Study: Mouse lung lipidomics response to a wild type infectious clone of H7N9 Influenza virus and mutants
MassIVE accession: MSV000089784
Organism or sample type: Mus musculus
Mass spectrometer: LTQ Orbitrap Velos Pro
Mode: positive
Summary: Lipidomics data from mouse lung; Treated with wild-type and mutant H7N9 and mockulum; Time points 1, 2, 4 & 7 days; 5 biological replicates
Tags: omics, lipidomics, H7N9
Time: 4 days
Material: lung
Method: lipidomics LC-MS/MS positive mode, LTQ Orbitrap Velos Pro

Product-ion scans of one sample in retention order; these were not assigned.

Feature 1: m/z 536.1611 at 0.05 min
[299.060:100],
[281.050:84],
[149.044:59],
[415.034:48],
[344.974:24],
[359.026:17],
[221.083:12],
[167.054:12],
[223.062:11],
[341.016:10],
[326.964:7],
[239.093:6],
[147.065:5],
[225.042:4]

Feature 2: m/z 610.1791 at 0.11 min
[285.008:100],
[355.068:97],
[221.083:61],
[149.044:45],
[299.060:39],
[281.049:30],
[400.982:27],
[239.093:25],
[344.975:17],
[266.997:15],
[418.992:14],
[167.054:9],
[415.035:8],
[225.041:7]

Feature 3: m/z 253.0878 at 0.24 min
[235.153:100],
[195.074:37],
[217.080:25],
[197.095:20],
[211.145:19],
[207.235:12],
[225.225:12],
[177.011:11],
[111.137:8],
[127.052:8],
[139.130:8],
[119.087:5],
[210.219:5],
[161.104:4]

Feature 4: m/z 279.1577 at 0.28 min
[205.029:100],
[149.009:19],
[261.130:16],
[243.219:5],
[167.083:4],
[262.099:4],
[205.954:4],
[203.147:4],
[237.081:3],
[219.130:3],
[223.113:3],
[183.137:2],
[237.929:2],
[147.176:2]

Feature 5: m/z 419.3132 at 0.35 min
[275.139:100],
[127.087:71],
[293.265:36],
[148.967:16],
[401.225:13],
[356.155:9],
[402.188:7],
[359.020:6],
[278.276:4],
[374.241:4],
[338.372:4],
[383.053:4],
[152.883:4],
[375.018:3]

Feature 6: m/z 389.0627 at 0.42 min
[371.214:100],
[372.280:76],
[347.955:62],
[344.150:59],
[343.342:42],
[279.173:40],
[353.431:40],
[370.398:30],
[327.100:28],
[380.007:21],
[258.189:19],
[344.947:18],
[328.997:18],
[255.143:17]

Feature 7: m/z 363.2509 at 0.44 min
[247.012:100],
[99.086:38],
[345.025:38],
[148.978:29],
[265.113:29],
[205.021:18],
[346.070:12],
[303.124:7],
[144.102:6],
[257.100:6],
[300.050:6],
[247.741:5],
[326.964:5],
[281.018:5]

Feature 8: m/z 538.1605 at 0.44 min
[301.057:100],
[299.060:88],
[149.044:86],
[417.033:83],
[283.047:80],
[281.050:72],
[300.061:45],
[282.050:32],
[346.972:29],
[361.024:22],
[151.041:22],
[167.054:18],
[416.035:17],
[343.012:16]

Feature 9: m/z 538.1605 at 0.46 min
[521.113:100],
[505.123:52],
[282.998:16],
[281.054:13],
[520.408:9],
[282.084:6],
[521.739:5],
[503.988:3],
[433.321:2],
[475.034:2],
[506.010:1]

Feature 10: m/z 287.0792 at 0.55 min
[177.002:100],
[227.082:38],
[205.119:25],
[269.133:19],
[270.197:15],
[225.051:6],
[241.032:5],
[242.807:4],
[208.899:3],
[246.063:3],
[245.304:3],
[241.858:3],
[231.030:3],
[270.982:3]

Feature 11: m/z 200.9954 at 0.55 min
[159.969:100],
[177.980:30],
[157.026:25],
[118.967:11],
[142.003:11],
[159.005:8],
[160.013:7],
[100.956:7],
[115.980:6],
[133.990:5],
[185.032:4],
[113.059:3],
[136.953:3],
[111.044:2]

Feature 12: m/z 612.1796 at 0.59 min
[357.111:100],
[355.107:68],
[356.100:54],
[579.122:12],
[595.217:8],
[373.215:7],
[221.101:7],
[357.869:6],
[372.461:4],
[281.186:4],
[491.130:3],
[267.038:2],
[297.087:2],
[283.052:2]

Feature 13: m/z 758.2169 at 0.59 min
[299.060:100],
[359.026:68],
[281.049:61],
[415.034:61],
[149.044:60],
[341.016:51],
[355.069:41],
[221.083:35],
[225.042:29],
[285.007:20],
[344.975:20],
[239.093:17],
[167.055:14],
[429.086:10]

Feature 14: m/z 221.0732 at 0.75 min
[179.140:100],
[203.108:36],
[161.097:33],
[176.101:13],
[180.104:12],
[204.143:12],
[162.063:11],
[193.202:9],
[163.093:8],
[178.227:7],
[133.179:7],
[137.179:7],
[204.830:6],
[165.044:5]

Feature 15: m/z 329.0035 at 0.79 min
[98.984:100],
[174.991:22],
[176.988:10],
[268.262:4],
[144.062:4],
[195.035:4],
[252.995:3],
[187.112:2],
[225.754:1],
[154.882:1],
[229.213:1],
[132.840:1],
[137.050:1],
[103.120:1]

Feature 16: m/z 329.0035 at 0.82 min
[252.935:100],
[250.911:45],
[311.248:13],
[174.981:11],
[176.990:6],
[283.162:5],
[268.281:5],
[253.884:4],
[312.180:4],
[209.055:3],
[143.974:2],
[269.072:2],
[287.926:2],
[195.031:2]

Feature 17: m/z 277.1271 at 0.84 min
[203.023:100],
[259.204:27],
[233.199:19],
[217.146:17],
[231.145:9],
[241.225:9],
[151.139:7],
[221.158:5],
[259.970:5],
[204.979:4],
[163.156:4],
[189.228:3],
[206.240:3],
[260.888:3]

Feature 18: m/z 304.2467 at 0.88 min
[287.148:100],
[286.169:95],
[259.183:37],
[262.810:34],
[113.049:26],
[241.139:25],
[243.765:23],
[223.176:16],
[146.143:13],
[204.026:12],
[219.101:7],
[199.992:6],
[97.078:6],
[123.149:6]

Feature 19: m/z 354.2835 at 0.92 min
[103.043:100],
[175.033:73],
[337.256:36],
[336.201:21],
[267.044:12],
[309.249:10],
[296.061:7],
[291.000:4],
[312.975:4],
[294.195:4],
[319.287:4],
[313.862:2],
[239.304:2],
[330.857:2]

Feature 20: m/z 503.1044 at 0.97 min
[280.962:100],
[415.022:66],
[485.422:36],
[309.144:15],
[486.370:14],
[459.164:12],
[439.410:12],
[447.189:11],
[440.209:11],
[369.282:10],
[412.345:8],
[297.316:8],
[371.223:8],
[382.268:8]

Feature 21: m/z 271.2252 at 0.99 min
[253.175:100],
[254.085:38],
[211.148:27],
[186.945:22],
[243.179:18],
[215.210:15],
[229.135:14],
[235.262:12],
[213.173:9],
[227.199:8],
[225.094:7],
[135.118:7],
[183.056:7],
[134.157:7]

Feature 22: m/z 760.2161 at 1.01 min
[505.142:100],
[281.056:86],
[575.629:48],
[431.180:44],
[282.997:37],
[503.185:36],
[504.179:33],
[429.143:30],
[282.070:27],
[417.151:23],
[341.188:21],
[267.011:20],
[357.046:17],
[430.267:17]

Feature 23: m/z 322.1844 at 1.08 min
[277.054:100],
[304.077:26],
[305.194:16],
[169.019:6],
[277.819:6],
[280.948:6],
[202.939:6],
[234.137:5],
[113.036:3],
[248.074:3],
[275.198:3],
[245.198:3],
[259.967:3],
[183.975:3]

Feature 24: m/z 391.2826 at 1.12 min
[148.939:100],
[279.078:88],
[261.018:22],
[166.947:20],
[71.079:11],
[373.084:3],
[374.226:2],
[355.179:1],
[149.897:1]

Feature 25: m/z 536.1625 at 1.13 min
[299.060:100],
[281.050:84],
[149.044:60],
[415.034:46],
[344.974:24],
[359.027:17],
[167.054:13],
[341.016:12],
[221.083:12],
[223.062:11],
[326.964:6],
[147.065:6],
[239.093:6],
[225.041:4]

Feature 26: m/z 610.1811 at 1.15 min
[355.068:100],
[285.008:27],
[221.083:25],
[299.060:19],
[281.050:16],
[149.044:16],
[239.093:14],
[400.983:12],
[415.034:10],
[418.992:6],
[344.975:6],
[266.997:4],
[167.054:3],
[489.050:2]

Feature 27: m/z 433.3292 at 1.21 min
[98.984:100],
[210.949:23],
[208.951:17],
[149.022:3],
[213.955:3],
[160.183:3],
[131.970:3],
[409.439:2],
[209.798:2],
[141.869:2],
[225.881:2],
[226.173:2],
[161.935:2],
[129.962:2]

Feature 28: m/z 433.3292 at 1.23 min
[320.895:100],
[322.876:83],
[275.059:36],
[289.089:32],
[318.904:26],
[127.101:21],
[415.246:20],
[210.893:17],
[416.263:16],
[208.894:13],
[293.229:13],
[388.210:12],
[141.118:12],
[370.189:11]

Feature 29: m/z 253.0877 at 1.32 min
[235.185:100],
[195.107:20],
[211.068:12],
[193.190:12],
[169.140:7],
[225.163:7],
[236.278:5],
[212.018:5],
[127.156:4],
[197.179:4],
[153.099:4],
[123.140:4],
[129.052:3],
[85.111:3]

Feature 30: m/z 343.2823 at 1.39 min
[243.079:100],
[231.015:93],
[325.265:81],
[240.219:62],
[298.225:49],
[302.066:32],
[266.263:25],
[326.160:24],
[119.039:19],
[283.064:19],
[223.112:18],
[301.057:17],
[299.236:15],
[283.833:14]
